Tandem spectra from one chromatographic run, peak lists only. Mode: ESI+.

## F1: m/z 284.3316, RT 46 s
91.0552: 29;
95.0854: 31;
99.0835: 30;
109.1011: 31;
111.1142: 50;
113.1353: 43;
125.0962: 56;
135.1126: 33;
139.1091: 45;
141.1223: 29;
145.0966: 35;
153.1243: 49;
157.1317: 34;
158.9733: 40;
161.0878: 37;
165.0911: 36;
177.1623: 31;
179.0117: 36;
183.1615: 42;
191.0725: 30;
191.1825: 35;
193.1214: 40;
199.1663: 49;
199.2105: 39;
205.1452: 44;
209.1971: 38;
211.1477: 35;
229.1070: 46;
229.1832: 34;
247.2366: 45;
265.1798: 36;
265.2490: 88;
266.2566: 51;
267.1778: 209;
268.2401: 42;
284.3304: 999

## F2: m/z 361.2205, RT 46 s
99.0429: 274;
105.0328: 298;
107.0748: 293;
137.0954: 187;
145.0534: 423;
145.1073: 259;
149.0213: 341;
163.0680: 202;
167.0272: 245;
175.1187: 370;
201.1299: 250;
205.0893: 183;
221.1187: 643;
222.1198: 264;
223.1049: 192;
228.1031: 187;
229.1418: 394;
232.0709: 360;
243.1445: 230;
253.1636: 230;
256.1611: 283;
261.9930: 274;
263.0703: 245;
272.2025: 230;
275.7849: 197;
289.0919: 230;
289.1351: 240;
289.1795: 274;
300.1756: 288;
326.1197: 428;
339.2276: 192;
341.1672: 322;
343.1493: 322;
345.2090: 192;
359.1978: 999;
359.2805: 250

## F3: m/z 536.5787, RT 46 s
125.1301: 93;
148.0403: 90;
148.9975: 62;
152.1097: 57;
155.1001: 80;
189.1271: 103;
197.1108: 55;
197.9380: 50;
241.2208: 61;
244.1926: 65;
267.2646: 61;
268.2514: 50;
283.1622: 96;
284.2284: 85;
284.3195: 77;
286.1974: 72;
286.2787: 67;
291.8853: 58;
294.2189: 57;
296.1667: 59;
298.3568: 94;
312.3275: 50;
323.1700: 62;
336.2919: 83;
350.0075: 52;
350.1976: 52;
369.2465: 68;
389.1881: 80;
399.2495: 50;
453.2855: 52;
475.3004: 81;
494.0114: 62;
494.2345: 67;
519.3292: 63;
534.5625: 98;
536.5770: 999

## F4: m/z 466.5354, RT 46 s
99.0409: 143;
105.0340: 165;
115.0753: 193;
150.0264: 131;
185.1340: 62;
188.0682: 160;
195.1771: 98;
196.1319: 106;
212.0259: 87;
213.0831: 123;
213.1013: 140;
227.1678: 185;
238.2225: 176;
243.2869: 151;
265.1001: 151;
269.1689: 162;
271.3268: 137;
291.1371: 70;
291.1645: 104;
300.0749: 95;
319.1408: 95;
325.1173: 129;
325.1484: 372;
341.2067: 98;
373.2289: 126;
375.1777: 154;
384.0259: 126;
391.1602: 67;
399.2280: 101;
399.2558: 129;
402.9735: 67;
415.2883: 70;
431.0721: 143;
453.3711: 73;
464.5139: 193;
466.5320: 999

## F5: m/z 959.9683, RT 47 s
197.0808: 115;
267.0731: 107;
309.1456: 65;
395.9368: 49;
538.8344: 94;
539.0766: 30;
692.8292: 91;
756.8496: 63;
819.1184: 49;
844.9359: 42;
872.2463: 58;
957.9763: 58;
958.0365: 91;
959.9686: 999

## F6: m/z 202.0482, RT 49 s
93.0665: 79;
128.1045: 91;
141.1024: 82;
162.0087: 94;
170.0990: 23;
181.0093: 80;
185.1317: 150;
188.0658: 61;
202.0486: 999

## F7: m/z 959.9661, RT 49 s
211.0995: 230;
245.0959: 66;
392.9690: 101;
396.8870: 113;
449.9214: 107;
453.9365: 119;
481.8848: 152;
494.8403: 134;
495.9584: 75;
581.8231: 134;
581.9633: 203;
586.3939: 92;
587.8881: 86;
615.8011: 146;
622.9977: 72;
627.9276: 69;
691.0244: 137;
735.9363: 95;
777.7252: 66;
791.0250: 128;
864.9996: 104;
945.0092: 107;
946.2924: 81;
957.9799: 212;
958.0221: 125;
959.9733: 999

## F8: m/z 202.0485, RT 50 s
86.0885: 32;
88.0342: 68;
97.9868: 53;
124.1170: 48;
143.9976: 57;
153.0939: 35;
155.0794: 39;
159.9591: 38;
161.9904: 38;
176.9750: 46;
177.9727: 50;
180.0156: 100;
183.0302: 62;
184.9558: 48;
185.0183: 43;
185.1307: 32;
187.0688: 58;
195.2062: 40;
202.0490: 999

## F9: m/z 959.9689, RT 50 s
185.1293: 161;
291.9353: 137;
295.1504: 118;
384.8116: 94;
443.0029: 213;
531.0634: 55;
581.9315: 109;
605.1017: 79;
607.9537: 158;
640.9523: 49;
663.5642: 55;
711.1649: 64;
713.9639: 155;
821.1008: 58;
958.0004: 273;
959.9828: 999

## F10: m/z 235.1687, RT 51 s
123.0416: 88;
153.1963: 25;
161.0990: 123;
179.1082: 87;
194.9428: 38;
195.0403: 91;
217.1092: 153;
219.2013: 50;
235.1726: 999

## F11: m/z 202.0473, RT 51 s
170.1038: 36;
185.1416: 150;
187.1299: 102;
188.0717: 100;
202.0439: 999

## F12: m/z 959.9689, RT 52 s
139.8757: 111;
233.8731: 92;
267.0164: 170;
271.8766: 147;
299.0651: 114;
317.9915: 144;
355.9700: 159;
433.7699: 159;
547.2504: 103;
713.0900: 66;
715.1543: 133;
717.1379: 136;
769.3301: 44;
839.0517: 144;
956.5776: 66;
957.1981: 195;
957.9218: 210;
957.9628: 295;
958.0206: 195;
959.9801: 999

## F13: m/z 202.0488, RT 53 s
87.0292: 41;
109.0584: 48;
125.1020: 44;
131.9705: 45;
157.0754: 56;
162.0087: 49;
163.0111: 37;
170.0785: 60;
183.1306: 89;
185.1092: 49;
202.0483: 999

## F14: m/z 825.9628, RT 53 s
125.0455: 23;
205.0881: 40;
233.0378: 42;
245.8812: 63;
247.8984: 37;
250.8890: 63;
259.9167: 43;
261.9033: 46;
263.9093: 106;
266.8670: 54;
307.9171: 87;
321.9250: 49;
337.9009: 79;
356.0292: 50;
376.0593: 42;
419.9357: 61;
469.9392: 65;
478.1896: 45;
488.8171: 54;
531.9233: 37;
579.9330: 49;
581.9405: 243;
582.3508: 42;
582.9237: 51;
583.9011: 43;
622.0176: 103;
677.9742: 60;
693.9445: 63;
694.9791: 38;
695.9568: 28;
789.9867: 106;
822.0087: 43;
825.9694: 999

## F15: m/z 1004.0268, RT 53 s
176.0213: 68;
244.1664: 58;
247.9114: 86;
337.2609: 175;
368.9504: 111;
460.7904: 200;
566.0944: 154;
579.1011: 52;
742.7366: 89;
909.8411: 61;
928.0589: 98;
943.8992: 255;
943.9912: 999;
944.8522: 120;
944.9707: 277;
945.0229: 141;
945.8102: 71;
946.0126: 105;
966.7752: 175

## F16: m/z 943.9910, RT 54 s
217.0835: 179;
321.1964: 248;
497.7952: 72;
503.1017: 187;
519.9662: 275;
547.9931: 107;
567.9769: 145;
636.9969: 69;
644.0040: 122;
660.0903: 95;
708.0369: 133;
769.9845: 137;
801.1605: 95;
938.3616: 72;
943.9999: 999

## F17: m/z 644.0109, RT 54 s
90.0607: 77;
208.1382: 53;
269.9689: 61;
345.1216: 85;
359.1942: 57;
360.0622: 118;
380.0018: 81;
383.2224: 132;
415.3222: 37;
549.1701: 92;
612.5070: 37;
644.0144: 999

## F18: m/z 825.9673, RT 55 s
205.0979: 63;
216.0527: 87;
243.8858: 124;
245.8896: 71;
251.0633: 84;
254.9227: 66;
254.9501: 89;
263.8670: 49;
263.8983: 84;
316.8646: 99;
337.9006: 190;
358.8787: 78;
377.9165: 94;
415.0471: 82;
415.9837: 92;
449.9160: 54;
474.9066: 61;
494.0095: 56;
520.0029: 115;
539.9250: 63;
540.9224: 75;
544.9492: 125;
581.8843: 120;
581.9343: 157;
583.9512: 66;
584.9128: 78;
593.9629: 56;
622.0337: 58;
673.9288: 65;
681.0751: 77;
695.0008: 92;
695.9495: 84;
698.8022: 94;
822.0210: 63;
822.9030: 66;
825.9676: 999

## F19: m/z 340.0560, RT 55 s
195.1734: 175;
197.0455: 102;
201.1037: 134;
239.1624: 169;
240.0615: 46;
247.1180: 164;
265.1069: 145;
279.1596: 102;
281.0756: 148;
299.2562: 86;
338.2738: 148;
340.0572: 999

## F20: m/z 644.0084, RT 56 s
155.1273: 58;
221.1522: 119;
265.0984: 110;
319.1754: 146;
337.9987: 116;
339.2160: 161;
389.1414: 82;
483.0598: 88;
641.5365: 113;
644.0037: 999

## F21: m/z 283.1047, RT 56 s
95.0837: 580;
97.0978: 715;
100.0714: 765;
163.1478: 518;
171.1732: 642;
175.1115: 296;
181.1569: 419;
223.0802: 950;
243.2223: 666;
247.2261: 999;
265.2607: 654;
266.2602: 654;
281.2500: 555

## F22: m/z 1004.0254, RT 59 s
83.0158: 92;
84.9131: 90;
283.0591: 76;
283.1063: 118;
312.8699: 53;
318.8973: 46;
331.0235: 85;
365.1064: 106;
449.9279: 62;
525.9946: 97;
598.1157: 46;
789.9802: 76;
815.9426: 83;
915.9473: 90;
923.6429: 48;
943.8359: 74;
943.9927: 999;
944.8807: 37;
944.9927: 335;
945.2709: 46;
945.8011: 60;
946.2228: 60

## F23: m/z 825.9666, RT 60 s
188.0633: 127;
205.0641: 67;
205.0988: 291;
206.1041: 72;
222.8493: 56;
245.8867: 75;
246.9130: 72;
263.9094: 67;
270.8326: 18;
274.9255: 105;
290.9238: 40;
337.8992: 62;
355.9021: 120;
384.7435: 27;
386.9415: 40;
395.0262: 74;
429.9948: 90;
459.9611: 38;
469.9022: 52;
471.9263: 69;
488.9240: 41;
518.8381: 47;
560.9718: 46;
561.9149: 53;
581.9357: 146;
582.9222: 53;
587.2960: 43;
591.1259: 59;
592.9369: 59;
603.0143: 53;
622.0273: 123;
675.9952: 55;
693.9463: 96;
805.9457: 43;
822.0063: 62;
825.9702: 999

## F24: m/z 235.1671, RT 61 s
179.1048: 79;
235.1703: 999

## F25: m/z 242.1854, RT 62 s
93.0673: 278;
117.0699: 87;
170.9861: 122;
181.0132: 187;
242.1871: 999

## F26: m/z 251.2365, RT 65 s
135.1129: 455;
167.1399: 215;
227.0628: 250;
251.2359: 999

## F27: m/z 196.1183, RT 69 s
103.0530: 511;
120.0731: 999;
137.0889: 593;
147.1037: 263;
151.0624: 428;
167.0727: 526;
171.9651: 518;
174.9681: 360

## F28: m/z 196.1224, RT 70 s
101.0949: 91;
120.0797: 999;
121.0755: 106;
123.0384: 108;
129.0943: 80;
135.1218: 69;
137.1319: 132;
147.1174: 127;
161.1371: 110;
169.0641: 56;
179.1432: 123

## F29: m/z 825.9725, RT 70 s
161.9516: 78;
204.0429: 73;
205.0716: 118;
227.8964: 83;
229.8983: 152;
236.9716: 78;
243.8988: 66;
245.8880: 90;
248.8928: 85;
250.9117: 64;
263.9104: 147;
266.8952: 67;
337.8884: 118;
355.9148: 139;
357.9235: 158;
361.9026: 67;
383.2541: 69;
433.9430: 128;
451.9021: 88;
469.1258: 104;
469.9068: 73;
470.8994: 113;
471.9125: 85;
473.0260: 140;
561.9183: 113;
581.9424: 184;
583.9314: 85;
615.9802: 69;
622.0282: 447;
623.0138: 83;
677.9709: 76;
689.9843: 97;
693.9531: 123;
694.9440: 71;
695.9202: 156;
825.9692: 999

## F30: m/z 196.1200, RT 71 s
120.0802: 999;
120.1039: 37;
121.0853: 192;
128.0186: 204;
141.0873: 182;
147.1138: 182;
156.9343: 176;
167.0712: 170;
174.9749: 37;
179.9900: 220

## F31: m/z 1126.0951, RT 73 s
146.0410: 45;
188.0442: 64;
188.0670: 680;
189.0773: 87;
205.0958: 999;
206.0964: 98;
658.9702: 50;
677.9879: 31;
708.2659: 50;
843.4521: 49;
921.9355: 51;
922.0098: 233;
922.0842: 63;
923.0545: 34;
923.9997: 33

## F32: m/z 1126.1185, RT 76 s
188.0334: 43;
188.0718: 485;
189.0665: 55;
205.0704: 62;
205.0972: 999;
206.0928: 122;
207.1050: 49;
264.1300: 49;
329.9521: 39;
921.8926: 34;
922.0089: 235;
923.0237: 34;
1011.6679: 36

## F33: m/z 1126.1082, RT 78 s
117.0585: 36;
146.0591: 38;
159.0959: 64;
160.0735: 49;
188.0344: 41;
188.0703: 419;
189.0716: 169;
205.0947: 999;
206.0991: 200;
208.1297: 55;
250.0605: 47;
258.9649: 48;
377.1048: 42;
545.9485: 44;
688.9546: 37;
729.8911: 32;
901.1550: 32;
921.8718: 41;
922.0050: 192;
923.0299: 58

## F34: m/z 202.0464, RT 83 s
119.0855: 60;
183.1762: 54;
188.0654: 91;
202.0501: 999

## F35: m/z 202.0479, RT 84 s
89.0612: 97;
153.0661: 100;
156.1727: 72;
159.0836: 97;
161.0921: 85;
178.0056: 38;
184.1535: 57;
185.0930: 74;
185.1301: 47;
202.0494: 999

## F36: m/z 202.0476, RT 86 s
188.0738: 113;
202.0472: 999

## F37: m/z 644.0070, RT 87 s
389.9774: 69;
392.3048: 49;
573.2590: 69;
607.0081: 99;
644.0026: 999

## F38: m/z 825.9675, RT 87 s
245.8960: 75;
247.8814: 57;
261.9150: 24;
263.8961: 38;
264.8767: 64;
266.8660: 45;
276.9226: 50;
308.9655: 50;
317.9449: 70;
320.1866: 54;
337.8955: 48;
339.9357: 77;
342.9269: 68;
345.0222: 57;
357.9058: 162;
358.9023: 52;
359.8929: 75;
364.0257: 57;
429.9036: 44;
431.9462: 61;
453.2092: 34;
467.9219: 70;
469.9158: 43;
517.6975: 51;
542.9289: 74;
545.9622: 102;
559.9285: 35;
581.9284: 88;
581.9669: 28;
583.9237: 47;
622.0479: 87;
653.1208: 52;
693.9301: 109;
693.9665: 145;
729.8548: 45;
825.9562: 999

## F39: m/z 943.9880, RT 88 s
144.9639: 52;
284.1061: 123;
321.2237: 69;
365.0013: 67;
558.5116: 85;
566.9585: 119;
591.0419: 92;
693.7998: 52;
703.9606: 50;
706.9070: 96;
726.6979: 35;
847.9466: 73;
883.9683: 48;
943.9963: 999

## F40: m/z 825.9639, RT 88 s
208.8142: 65;
227.0565: 97;
243.8885: 89;
245.8923: 273;
247.8697: 91;
247.9323: 61;
263.9012: 59;
266.8870: 192;
277.8736: 97;
299.8220: 87;
315.9323: 101;
318.9240: 55;
337.9017: 249;
340.9747: 97;
357.8922: 93;
358.8816: 226;
359.9067: 112;
365.9615: 65;
366.7092: 63;
405.9101: 84;
445.5365: 55;
447.9041: 76;
449.9166: 114;
469.9261: 131;
471.9156: 146;
559.9330: 59;
572.8718: 49;
622.0256: 80;
693.9139: 61;
693.9710: 49;
694.9456: 131;
711.9422: 101;
728.3060: 47;
788.2029: 57;
822.0106: 85;
825.9658: 999

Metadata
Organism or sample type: Staphylococcus aureus
Mass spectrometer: maXis
Material: bacterial isolate extract
Extract: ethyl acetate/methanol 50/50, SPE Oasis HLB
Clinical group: atopic dermatitis
Dataset: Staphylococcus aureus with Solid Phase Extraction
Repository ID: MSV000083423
